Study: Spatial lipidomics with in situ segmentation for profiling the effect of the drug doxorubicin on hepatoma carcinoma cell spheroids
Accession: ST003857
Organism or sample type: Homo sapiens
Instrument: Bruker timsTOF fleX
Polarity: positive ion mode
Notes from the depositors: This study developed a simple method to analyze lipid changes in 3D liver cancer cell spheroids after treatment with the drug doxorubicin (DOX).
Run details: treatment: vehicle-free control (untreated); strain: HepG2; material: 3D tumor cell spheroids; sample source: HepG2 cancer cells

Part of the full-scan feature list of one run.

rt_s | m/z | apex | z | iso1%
359 | 760.575 | 1.3e4 | 1 | 43
359 | 732.544 | 9.6e3 | - | -
359 | 758.559 | 4.8e3 | 1 | 43
359 | 786.591 | 5.7e3 | - | -
360 | 273.035 | 9.1e3 | 1 | 20
360 | 184.070 | 1.7e4 | 1 | 6
360 | 239.102 | 4.7e3 | 1 | 10
360 | 273.035 | 2.7e4 | 1 | 18
360 | 381.813 | 1.7e4 | - | -
360 | 495.708 | 1.5e4 | - | -
360 | 361.967 | 6.2e3 | 1 | 35
360 | 494.715 | 5.4e3 | - | -
361 | 395.111 | 1.7e4 | 1 | 14
361 | 261.084 | 7.0e3 | - | -
362 | 457.014 | 6.6e3 | - | -
362 | 433.233 | 6.5e3 | 1 | 39
362 | 361.967 | 2.0e4 | - | -
362 | 362.973 | 8.3e3 | 1 | 10
362 | 344.964 | 7.5e3 | 1 | 19
362 | 732.544 | 5.2e3 | 1 | 42
362 | 760.575 | 5.0e3 | 1 | 52
363 | 357.972 | 8.1e3 | 1 | 24
363 | 273.035 | 2.7e4 | 1 | 18
363 | 184.070 | 1.4e4 | - | -
363 | 333.014 | 5.7e3 | 1 | 16
363 | 395.111 | 7.5e3 | 1 | 14
364 | 760.575 | 1.3e4 | - | -
364 | 786.590 | 6.7e3 | 1 | 48
364 | 273.036 | 2.2e4 | 1 | 18
364 | 361.967 | 5.0e3 | 1 | 35
365 | 732.544 | 1.1e4 | 1 | 46
365 | 761.578 | 6.8e3 | 1 | 33
365 | 758.559 | 5.1e3 | 1 | 51
365 | 273.035 | 1.0e4 | 1 | 20
365 | 706.529 | 1.0e4 | 1 | 40
365 | 782.556 | 8.4e3 | 1 | 46
365 | 734.559 | 6.6e3 | 1 | 45
365 | 728.510 | 6.1e3 | 1 | 41
365 | 754.526 | 5.3e3 | 1 | 44
366 | 311.240 | 4.8e3 | - | -
366 | 496.715 | 1.6e4 | 1 | 8
366 | 382.820 | 1.5e4 | 1 | 8
366 | 381.813 | 8.2e3 | - | -
366 | 495.708 | 5.3e3 | - | -
366 | 273.035 | 9.5e3 | 1 | 18
367 | 496.715 | 2.2e4 | 1 | 7
367 | 382.820 | 2.1e4 | 1 | 8
367 | 381.813 | 1.3e4 | - | -
367 | 495.707 | 8.9e3 | - | -
367 | 273.035 | 1.2e4 | 1 | 17
368 | 283.065 | 5.0e3 | 1 | 12
369 | 184.070 | 1.3e4 | - | -
369 | 273.035 | 2.2e4 | 1 | 16
369 | 382.820 | 2.1e4 | 1 | 7
369 | 496.715 | 2.0e4 | - | -
369 | 381.813 | 1.4e4 | - | -
369 | 495.708 | 7.3e3 | - | -
369 | 360.701 | 5.7e3 | - | -
369 | 246.806 | 5.1e3 | - | -
369 | 395.111 | 1.6e4 | 1 | 16
369 | 261.084 | 6.0e3 | - | -
370 | 361.967 | 6.8e3 | - | -
370 | 283.056 | 5.4e3 | 1 | 30
370 | 333.014 | 1.4e4 | 1 | 14
370 | 361.967 | 1.8e4 | 1 | 40
370 | 344.965 | 8.9e3 | 1 | 18
371 | 333.014 | 5.9e3 | 1 | 20
371 | 357.973 | 5.7e3 | 1 | 37
371 | 760.575 | 4.9e3 | - | -
371 | 433.233 | 5.0e3 | 1 | 32
371 | 283.057 | 4.9e3 | 1 | 26
371 | 395.111 | 7.1e3 | 1 | 12
372 | 184.070 | 1.7e4 | - | -
372 | 760.575 | 1.3e4 | 1 | 44
372 | 732.544 | 8.0e3 | 1 | 50
372 | 786.590 | 6.2e3 | 1 | 47
372 | 273.035 | 1.2e4 | 1 | 13
373 | 273.035 | 8.3e3 | - | -
373 | 760.575 | 1.6e4 | 1 | 43
373 | 732.544 | 1.2e4 | 1 | 45
373 | 706.529 | 1.1e4 | 1 | 42
373 | 734.559 | 8.3e3 | 1 | 43
374 | 496.715 | 1.2e4 | - | -
374 | 382.820 | 1.2e4 | - | -
374 | 381.813 | 7.2e3 | - | -
374 | 457.013 | 4.7e3 | 1 | 12
374 | 782.557 | 8.8e3 | 1 | 44
374 | 728.510 | 5.9e3 | 1 | 44
374 | 754.526 | 5.5e3 | 1 | 49
374 | 756.540 | 5.3e3 | - | -
374 | 273.035 | 1.3e4 | - | -
375 | 382.820 | 1.5e4 | - | -
375 | 496.715 | 1.4e4 | - | -
375 | 381.813 | 8.3e3 | - | -
375 | 495.708 | 4.9e3 | - | -
376 | 786.590 | 5.7e3 | 1 | 50
376 | 457.013 | 5.3e3 | - | -
376 | 758.559 | 4.7e3 | - | -
376 | 395.111 | 1.2e4 | 1 | 15
376 | 283.065 | 5.0e3 | 1 | 12
376 | 261.084 | 6.0e3 | - | -
377 | 382.820 | 1.9e4 | 1 | 7
377 | 496.715 | 1.5e4 | - | -
377 | 381.813 | 1.2e4 | - | -
377 | 495.708 | 5.7e3 | - | -
377 | 457.013 | 4.7e3 | 1 | 16
378 | 273.035 | 2.6e4 | 1 | 20
378 | 333.014 | 1.2e4 | 1 | 18
378 | 361.967 | 7.1e3 | 1 | 36
378 | 283.056 | 5.9e3 | 1 | 25
379 | 344.964 | 6.9e3 | 1 | 22
379 | 362.973 | 6.2e3 | 1 | 22
379 | 184.070 | 1.3e4 | 1 | 7
379 | 361.967 | 1.7e4 | - | -
379 | 433.233 | 7.9e3 | 1 | 37
379 | 357.973 | 6.8e3 | 1 | 27
379 | 333.014 | 6.8e3 | 1 | 19
379 | 247.084 | 5.3e3 | 1 | 15
379 | 283.056 | 5.5e3 | 1 | 24
380 | 184.070 | 1.5e4 | 1 | 7
380 | 273.035 | 8.4e3 | 1 | 17
380 | 395.111 | 8.0e3 | 1 | 13
380 | 786.590 | 5.4e3 | - | -
380 | 760.575 | 1.4e4 | 1 | 47
381 | 496.715 | 2.1e4 | 1 | 7
381 | 382.820 | 1.8e4 | 1 | 8
381 | 273.035 | 9.4e3 | 1 | 17
381 | 381.813 | 9.0e3 | - | -
381 | 495.707 | 6.9e3 | - | -
381 | 457.013 | 5.3e3 | 1 | 14
381 | 311.240 | 5.6e3 | 1 | 14
382 | 184.070 | 2.7e4 | 1 | 7
382 | 760.575 | 1.5e4 | 1 | 45
382 | 706.528 | 1.2e4 | 1 | 41
382 | 732.544 | 1.1e4 | 1 | 42
382 | 734.559 | 8.8e3 | 1 | 43
382 | 786.590 | 5.0e3 | - | -
382 | 782.557 | 9.2e3 | 1 | 52
382 | 728.510 | 7.3e3 | 1 | 39
382 | 756.540 | 5.7e3 | 1 | 48
383 | 273.035 | 6.7e3 | 1 | 19
383 | 184.070 | 2.5e4 | 1 | 6
383 | 754.526 | 5.8e3 | 1 | 44
384 | 273.035 | 1.3e4 | 1 | 17
384 | 732.544 | 1.0e4 | 1 | 39
384 | 760.575 | 1.4e4 | 1 | 45
384 | 786.590 | 5.9e3 | 1 | 49
384 | 496.715 | 2.2e4 | 1 | 8
384 | 382.820 | 2.0e4 | 1 | 9
384 | 381.813 | 1.2e4 | - | -
384 | 495.708 | 7.5e3 | - | -
384 | 360.701 | 7.5e3 | - | -
384 | 246.806 | 5.3e3 | - | -
384 | 283.065 | 4.8e3 | - | -
385 | 261.084 | 5.1e3 | 1 | 13
385 | 247.084 | 4.8e3 | - | -
386 | 395.111 | 1.3e4 | 1 | 15
387 | 433.233 | 6.7e3 | 1 | 36
387 | 333.014 | 2.2e4 | 1 | 15
387 | 361.967 | 1.6e4 | 1 | 37
387 | 184.070 | 1.1e4 | - | -
387 | 344.965 | 7.1e3 | 1 | 20
387 | 433.233 | 6.0e3 | 1 | 32
387 | 357.973 | 7.6e3 | 1 | 26
387 | 250.916 | 7.9e3 | - | -
388 | 273.035 | 7.7e3 | 1 | 18
388 | 395.111 | 9.8e3 | - | -
388 | 283.057 | 5.6e3 | 1 | 27
389 | 782.557 | 9.4e3 | 1 | 44
389 | 754.526 | 5.9e3 | 1 | 42
389 | 760.575 | 1.9e4 | 1 | 43
389 | 732.544 | 1.7e4 | 1 | 45
389 | 273.035 | 1.3e4 | 1 | 20
389 | 706.528 | 9.7e3 | 1 | 38
389 | 786.590 | 8.1e3 | 1 | 48
389 | 758.559 | 7.7e3 | 1 | 47
389 | 361.967 | 5.9e3 | 1 | 35
389 | 395.111 | 6.7e3 | - | -
389 | 360.701 | 8.7e3 | - | -
389 | 246.806 | 6.3e3 | - | -
390 | 734.559 | 5.9e3 | 1 | 53
390 | 756.541 | 4.7e3 | 1 | 40
391 | 754.526 | 5.1e3 | - | -
391 | 728.511 | 4.7e3 | 1 | 40
392 | 760.575 | 1.5e4 | 1 | 47
392 | 732.544 | 1.1e4 | 1 | 49
392 | 273.035 | 9.5e3 | 1 | 19
392 | 758.559 | 5.1e3 | 1 | 54
392 | 786.590 | 6.3e3 | 1 | 46
393 | 382.821 | 1.1e4 | 1 | 8
393 | 395.111 | 9.2e3 | 1 | 18
393 | 457.013 | 8.3e3 | - | -
393 | 381.813 | 6.4e3 | - | -
393 | 261.084 | 4.9e3 | 1 | 10
393 | 273.035 | 1.8e4 | 1 | 17
393 | 496.715 | 9.7e3 | - | -
395 | 333.014 | 2.1e4 | 1 | 14
395 | 361.967 | 2.4e4 | 1 | 39
395 | 344.965 | 1.2e4 | 1 | 18
395 | 250.916 | 7.2e3 | - | -
